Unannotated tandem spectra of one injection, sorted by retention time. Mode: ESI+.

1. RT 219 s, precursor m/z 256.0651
125.009,100  151.016,18

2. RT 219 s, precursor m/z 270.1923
55.016,2  57.035,2  69.031,2  86.101,2  94.040,2  95.051,2  115.039,2  119.032,2  137.046,91  138.050,100  141.094,2  183.149,5  211.148,5

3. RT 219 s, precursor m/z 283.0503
71.035,20  122.056,40  122.067,40  136.056,60  136.066,100  137.007,20  137.048,20  151.090,20  184.057,20

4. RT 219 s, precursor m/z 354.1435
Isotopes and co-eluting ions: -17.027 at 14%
60.052,100  130.064,100  152.064,100  152.081,100  225.091,100  225.099,100  249.094,100  275.101,100  281.128,100  293.121,100

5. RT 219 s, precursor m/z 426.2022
70.065,25  72.077,25  120.085,100  136.067,25  146.055,25  166.083,25  184.070,25  263.137,25  279.122,50  279.133,50  323.270,25

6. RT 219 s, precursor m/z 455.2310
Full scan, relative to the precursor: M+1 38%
86.096,100  137.043,50  137.051,50  211.136,50  342.247,50

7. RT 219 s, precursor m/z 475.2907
183.152,100  211.134,50  265.151,50  279.155,50  358.201,50  475.293,50

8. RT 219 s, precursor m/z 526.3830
89.056,50  104.103,100  177.106,50  341.297,50  490.333,50

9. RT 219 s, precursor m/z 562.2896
86.095,40  137.046,40  187.101,20  201.124,20  282.168,40  287.144,20  356.156,100  356.177,40  455.214,20

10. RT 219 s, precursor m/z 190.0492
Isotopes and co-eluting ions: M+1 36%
70.065,20  72.081,60  116.045,40  144.046,100

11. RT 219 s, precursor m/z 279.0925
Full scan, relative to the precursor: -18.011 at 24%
57.069,20  149.024,100  201.038,20

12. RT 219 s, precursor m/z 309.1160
40.960,50  82.944,50  114.886,50  174.067,100  174.117,50  207.086,100

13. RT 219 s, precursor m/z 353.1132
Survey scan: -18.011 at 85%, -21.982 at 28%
280.111,100

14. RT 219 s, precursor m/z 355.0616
97.032,100  136.056,100  150.050,100  250.102,50  274.099,50

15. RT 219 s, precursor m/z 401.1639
63.005,33  86.095,33  115.088,67  185.166,67  207.092,67  265.151,67  266.159,67  298.122,67  298.139,100  309.103,67  358.084,33  358.116,33

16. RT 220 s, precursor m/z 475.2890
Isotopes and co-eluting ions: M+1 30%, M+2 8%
120.083,50  183.137,50  183.152,100  211.146,50  265.142,50  265.167,50  358.196,50

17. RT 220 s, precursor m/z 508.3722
104.107,100  508.369,100

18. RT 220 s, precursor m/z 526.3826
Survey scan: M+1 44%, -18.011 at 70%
104.106,100  133.084,33  526.389,100

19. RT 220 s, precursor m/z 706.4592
184.068,100  336.044,100  389.056,100  706.460,100

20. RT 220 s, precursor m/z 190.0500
43.021,20  56.050,20  72.046,20  72.083,40  116.055,60  144.042,100

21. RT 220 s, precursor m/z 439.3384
71.050,100  99.043,100  99.085,100  184.070,100

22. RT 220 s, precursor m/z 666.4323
184.076,85  481.375,11  666.426,100

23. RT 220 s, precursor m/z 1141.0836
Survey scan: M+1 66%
96.660,50  692.442,100  820.729,50  1086.737,50

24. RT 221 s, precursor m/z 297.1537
84.044,67  135.066,33  144.056,33  151.019,100  160.068,33  160.083,33  165.118,67  177.026,33  194.076,33

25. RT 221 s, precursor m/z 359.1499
131.061,100  245.114,33  257.106,33  269.095,33  269.109,33  271.125,33  287.111,33  332.135,33

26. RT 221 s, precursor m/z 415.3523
70.067,67  86.097,33  115.087,67  119.083,67  185.116,33  229.165,33  283.037,33  302.149,100

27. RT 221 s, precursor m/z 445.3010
86.093,50  88.063,50  105.086,50  177.033,50  179.043,100  185.155,50  196.070,100  198.061,50  199.178,50  232.033,50  234.037,50  283.056,50  285.034,100  287.066,100  336.044,50  338.023,50  338.059,50  340.036,50

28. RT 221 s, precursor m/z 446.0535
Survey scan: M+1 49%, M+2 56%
71.039,40  73.032,20  88.060,40  105.086,40  105.091,40  124.036,40  141.064,20  177.035,100  179.036,80  179.047,40  181.032,20  232.040,20  283.044,40  285.050,100  336.060,40  338.044,40  340.054,80  342.050,40

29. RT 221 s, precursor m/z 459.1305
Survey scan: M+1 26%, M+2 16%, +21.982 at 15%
137.041,100

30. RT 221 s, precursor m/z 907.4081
605.740,100  871.038,100  872.029,100

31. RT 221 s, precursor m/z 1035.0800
712.051,50  713.034,50  714.044,100  714.070,50  715.058,50

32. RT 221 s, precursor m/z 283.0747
71.035,25  89.063,50  122.050,25  122.064,25  136.057,100  180.041,25  180.056,25

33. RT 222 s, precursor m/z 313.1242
45.044,36  80.951,12  134.057,12  137.051,100  180.066,12  240.099,24  295.075,12

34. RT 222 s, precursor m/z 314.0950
97.026,100  134.060,50  135.054,50  136.052,100  137.048,100  138.055,100  146.092,50  163.055,50  182.066,50

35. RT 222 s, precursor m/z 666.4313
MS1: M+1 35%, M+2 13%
184.070,73  666.433,100

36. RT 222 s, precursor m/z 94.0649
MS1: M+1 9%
41.045,10  42.031,5  51.024,15  52.030,20  53.037,15  65.039,15  65.048,10  66.048,5  67.057,25  68.041,5  77.038,5  78.038,48  79.047,100  80.047,10  92.047,10  94.068,93

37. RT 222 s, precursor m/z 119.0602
51.017,50  78.037,100  79.043,50  92.046,50  103.023,50  119.057,100

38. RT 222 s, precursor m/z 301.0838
70.066,67  72.081,33  84.053,100  97.077,33  98.058,67  138.058,33  152.081,67  169.098,33  170.023,67

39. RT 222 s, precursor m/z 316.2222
86.096,100  107.045,33  134.047,33  224.072,33  235.079,33  241.089,67  253.078,33

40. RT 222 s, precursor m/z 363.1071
177.037,50  235.070,100  245.079,50

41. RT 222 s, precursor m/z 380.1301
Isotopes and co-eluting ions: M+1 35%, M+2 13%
155.063,25  172.076,25  217.072,25  235.079,100  257.091,25  261.085,25  271.097,75  271.111,50  299.084,25  307.105,25  362.089,25

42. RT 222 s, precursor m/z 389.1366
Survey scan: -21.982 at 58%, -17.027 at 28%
88.066,100  107.045,50  137.064,50  177.035,50

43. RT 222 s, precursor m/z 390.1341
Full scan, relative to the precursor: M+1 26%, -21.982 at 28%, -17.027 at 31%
91.051,25  107.048,50  119.049,75  121.105,25  137.051,75  167.052,75  167.057,25  177.048,50  181.053,25  191.048,25  209.049,100  230.041,25  343.095,25

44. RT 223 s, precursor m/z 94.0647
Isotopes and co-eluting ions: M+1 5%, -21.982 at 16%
41.043,14  42.032,5  51.026,24  52.030,14  53.039,14  65.039,5  67.040,5  67.056,24  78.038,29  79.044,100  80.049,14  92.046,5  94.067,63

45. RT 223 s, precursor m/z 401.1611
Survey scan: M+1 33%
72.081,20  225.135,20  264.152,20  265.165,20  266.157,20  298.122,20  298.137,100  309.098,20  309.123,20

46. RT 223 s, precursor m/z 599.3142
98.987,50  173.016,50  261.035,50  335.079,100  339.282,100  599.321,100

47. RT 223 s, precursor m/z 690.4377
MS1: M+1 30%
184.066,67  690.436,100

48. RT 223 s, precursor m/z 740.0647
184.068,100  184.082,50  550.072,50

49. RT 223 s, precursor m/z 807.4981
184.080,100  763.491,67

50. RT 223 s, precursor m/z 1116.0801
1000.242,100  1072.424,100

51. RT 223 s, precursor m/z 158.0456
72.075,100  84.080,100

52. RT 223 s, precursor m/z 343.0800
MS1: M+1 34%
58.062,100  73.034,100  211.067,100  229.149,100  246.127,100  251.063,100  255.049,100  263.135,100  268.084,100  269.076,100  279.072,100  283.040,100  297.073,100  301.063,100  301.082,100

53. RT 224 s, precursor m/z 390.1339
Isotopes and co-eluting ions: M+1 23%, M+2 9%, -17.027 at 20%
86.096,33  107.044,100  137.059,67  177.037,33  184.066,33  191.040,33  209.063,100

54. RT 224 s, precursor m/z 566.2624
101.064,10  120.080,100  146.055,10  165.101,20  174.060,10  183.107,10  228.135,41  229.123,31  259.104,20  276.139,99  276.153,20  303.122,20  321.124,20  338.150,20  338.173,20  376.193,31  393.208,20  393.233,20

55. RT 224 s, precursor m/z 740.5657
184.078,100  446.047,100  610.353,100

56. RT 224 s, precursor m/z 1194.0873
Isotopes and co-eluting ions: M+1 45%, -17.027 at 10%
711.073,20  817.046,40  819.039,40  819.063,20  819.083,40  819.100,20  821.059,40  821.112,40  823.098,40  872.017,40  872.088,80  873.063,40  873.096,40  874.023,40  874.060,100  875.062,40  925.095,40  927.040,40

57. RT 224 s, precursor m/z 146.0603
72.080,100  84.078,67  91.050,33  94.067,33  104.047,33  146.061,67

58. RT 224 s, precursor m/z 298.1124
97.026,21  136.053,21  136.066,21  149.048,42  166.076,100  238.070,10

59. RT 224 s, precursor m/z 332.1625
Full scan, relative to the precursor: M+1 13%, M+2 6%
86.010,100  97.015,100  109.096,50  119.080,50  154.121,100  195.080,50  212.101,50  230.122,50  315.131,50

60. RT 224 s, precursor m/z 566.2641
101.076,4  112.897,8  120.083,67  146.065,4  165.103,16  228.139,29  229.125,19  246.149,19  248.146,8  259.102,16  276.136,100  321.126,16  338.139,8  375.209,8  376.182,30  393.208,16  393.225,48  449.190,8

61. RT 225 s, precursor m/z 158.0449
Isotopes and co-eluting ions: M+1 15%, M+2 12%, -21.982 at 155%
70.062,100  72.078,100

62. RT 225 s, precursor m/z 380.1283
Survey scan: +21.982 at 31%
107.045,50  152.105,50  157.072,50  157.083,50  201.060,50  235.068,100  235.076,50  235.087,100  253.082,50  271.094,100  271.106,50  307.112,100

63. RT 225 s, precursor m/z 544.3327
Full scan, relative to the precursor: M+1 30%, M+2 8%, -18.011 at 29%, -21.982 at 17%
96.919,33  197.091,67  215.105,67  217.132,33  286.154,33  286.176,33  296.135,33  296.164,67  296.174,33  314.161,100  314.191,67  314.201,33

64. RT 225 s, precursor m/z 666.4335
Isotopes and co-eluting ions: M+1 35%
184.070,100  664.348,8  666.440,100

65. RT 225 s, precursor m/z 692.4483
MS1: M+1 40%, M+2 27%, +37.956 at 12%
86.097,5  184.072,70  666.414,10  692.456,100

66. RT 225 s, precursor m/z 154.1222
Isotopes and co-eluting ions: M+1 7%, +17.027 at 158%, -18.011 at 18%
137.039,100  137.054,100

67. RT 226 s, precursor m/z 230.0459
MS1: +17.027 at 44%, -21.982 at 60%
67.052,100  74.057,100  82.063,100  132.032,100  148.080,100

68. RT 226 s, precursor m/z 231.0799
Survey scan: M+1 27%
72.080,50  85.011,50  86.006,50  86.093,100  128.057,100  129.048,100  158.094,50

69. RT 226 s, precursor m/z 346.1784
168.134,50  168.147,100  186.152,50  243.153,50

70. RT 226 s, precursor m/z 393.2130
88.061,11  120.078,100  165.099,21  177.055,21  179.043,32  228.135,11  229.114,11  242.069,11

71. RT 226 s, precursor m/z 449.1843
86.096,20  88.064,20  120.084,100  146.054,20  179.043,20  184.070,20  223.113,20  276.120,20  276.145,40  344.040,20

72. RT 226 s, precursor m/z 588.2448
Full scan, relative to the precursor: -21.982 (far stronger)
112.898,15  471.144,15  489.166,29  489.181,29  489.212,29  529.882,15  588.237,100

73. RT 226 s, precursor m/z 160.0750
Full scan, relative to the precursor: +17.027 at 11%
79.053,50  115.057,100

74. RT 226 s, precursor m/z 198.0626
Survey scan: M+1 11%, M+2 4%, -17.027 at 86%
69.005,16  74.934,48  82.036,16  84.055,16  86.033,16  95.017,16  95.025,16  109.049,32  110.033,48  112.047,32  115.955,16  135.095,16  137.046,100  180.041,16

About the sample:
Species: Homo sapiens
Acquired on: ABI Sciex 6600 TripleTOF
Sample: strain: PLC/PRF/5 (PLC) hepatocellular carcinoma cell line; material: Cultured cells; genotype: circLARP2 knockout; chromatography: HILIC; ACQUITY UPLC BEH Amide (100 x 2.1mm,1.7um)
Project: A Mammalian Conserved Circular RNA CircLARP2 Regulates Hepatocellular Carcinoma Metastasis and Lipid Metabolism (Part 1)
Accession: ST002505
